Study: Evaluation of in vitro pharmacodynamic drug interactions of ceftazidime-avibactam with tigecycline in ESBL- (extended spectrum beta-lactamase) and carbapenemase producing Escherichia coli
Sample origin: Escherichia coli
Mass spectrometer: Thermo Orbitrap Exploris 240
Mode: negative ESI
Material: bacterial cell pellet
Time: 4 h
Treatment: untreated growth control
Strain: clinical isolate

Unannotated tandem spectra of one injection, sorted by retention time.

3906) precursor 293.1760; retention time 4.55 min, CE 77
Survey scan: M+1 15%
strong (>30%): 220.147 221.155 236.105
medium (5-30%): 71.014 96.960 192.115 274.881
weak (<5%): 98.961 193.162 293.179

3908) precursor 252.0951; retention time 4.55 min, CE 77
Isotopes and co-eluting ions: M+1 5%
strong (>30%): 153.065 170.092
medium (5-30%): 78.055 114.003 119.933 139.044 144.991

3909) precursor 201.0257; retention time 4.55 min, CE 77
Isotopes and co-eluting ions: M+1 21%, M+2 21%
strong (>30%): 59.014
medium (5-30%): 58.648 64.465 68.109 70.399 85.952 163.527 201.025

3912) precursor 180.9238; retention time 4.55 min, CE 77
strong (>30%): 83.025
medium (5-30%): 41.998 92.978 114.081 145.169

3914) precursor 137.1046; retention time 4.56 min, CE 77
strong (>30%): 137.105
weak (<5%): 76.970 94.980 101.038

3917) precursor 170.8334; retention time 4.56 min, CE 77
strong (>30%): 154.070 170.834

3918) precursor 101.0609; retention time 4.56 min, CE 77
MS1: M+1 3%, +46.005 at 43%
strong (>30%): 101.061
medium (5-30%): 91.211

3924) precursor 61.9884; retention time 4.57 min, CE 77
strong (>30%): 61.988
medium (5-30%): 45.994

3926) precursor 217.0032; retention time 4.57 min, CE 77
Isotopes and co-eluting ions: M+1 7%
strong (>30%): 59.014 174.994
medium (5-30%): 79.537 124.571 205.310

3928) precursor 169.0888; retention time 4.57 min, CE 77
strong (>30%): 47.997 103.020 150.156 152.062 156.871 169.088

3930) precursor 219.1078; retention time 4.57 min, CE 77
strong (>30%): 137.105
medium (5-30%): 49.261 49.777 58.794 61.091 69.716 109.930

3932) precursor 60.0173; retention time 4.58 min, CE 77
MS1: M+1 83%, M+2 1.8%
strong (>30%): 60.017

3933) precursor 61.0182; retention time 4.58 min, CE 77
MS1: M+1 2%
strong (>30%): 61.018

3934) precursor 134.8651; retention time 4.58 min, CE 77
strong (>30%): 134.866
weak (<5%): 54.932 99.926 101.869

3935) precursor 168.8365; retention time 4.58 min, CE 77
strong (>30%): 52.233 56.618 56.847 75.834 152.063 154.703 168.837

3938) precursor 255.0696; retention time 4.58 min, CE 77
strong (>30%): 61.989
medium (5-30%): 164.136 206.061 224.087

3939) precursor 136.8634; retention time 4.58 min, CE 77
strong (>30%): 136.863
medium (5-30%): 55.063 69.087 88.081 127.158

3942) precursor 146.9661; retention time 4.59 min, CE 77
strong (>30%): 61.988
weak (<5%): 45.994 71.050

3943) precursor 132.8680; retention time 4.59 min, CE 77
strong (>30%): 132.868
weak (<5%): 55.926 78.896

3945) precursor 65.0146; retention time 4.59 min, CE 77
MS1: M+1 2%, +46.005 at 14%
strong (>30%): 65.015
weak (<5%): 45.082

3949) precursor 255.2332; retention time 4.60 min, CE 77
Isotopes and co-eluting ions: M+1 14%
strong (>30%): 255.233
medium (5-30%): 61.988

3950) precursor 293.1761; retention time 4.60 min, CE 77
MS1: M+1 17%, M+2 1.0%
strong (>30%): 220.147 221.155 236.106
medium (5-30%): 71.014 192.116 274.883
weak (<5%): 69.921 148.053 293.178

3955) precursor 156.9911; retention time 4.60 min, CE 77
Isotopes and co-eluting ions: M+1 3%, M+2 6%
strong (>30%): 59.014
medium (5-30%): 44.043 112.923 124.875

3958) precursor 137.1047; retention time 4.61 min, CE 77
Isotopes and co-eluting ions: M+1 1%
strong (>30%): 137.105
weak (<5%): 46.002 59.014 88.080 90.096

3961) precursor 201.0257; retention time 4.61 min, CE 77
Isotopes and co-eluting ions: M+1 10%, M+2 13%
strong (>30%): 59.014
medium (5-30%): 46.379 53.485 55.848 56.819 73.357 76.266 110.081 131.960 155.271

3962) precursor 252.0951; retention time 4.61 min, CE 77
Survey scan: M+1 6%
strong (>30%): 153.065 170.092
medium (5-30%): 72.010 133.843 192.823

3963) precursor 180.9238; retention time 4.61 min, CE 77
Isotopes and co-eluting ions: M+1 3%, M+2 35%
strong (>30%): 83.025
medium (5-30%): 52.865 75.552 83.441 93.640

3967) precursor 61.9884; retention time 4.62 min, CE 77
strong (>30%): 61.988
medium (5-30%): 45.994

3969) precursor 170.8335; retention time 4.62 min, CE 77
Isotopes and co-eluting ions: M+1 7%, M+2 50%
strong (>30%): 154.069 170.833
medium (5-30%): 41.014 94.994 132.119

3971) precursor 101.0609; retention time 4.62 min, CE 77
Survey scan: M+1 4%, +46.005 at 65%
strong (>30%): 101.061
medium (5-30%): 100.905 100.934
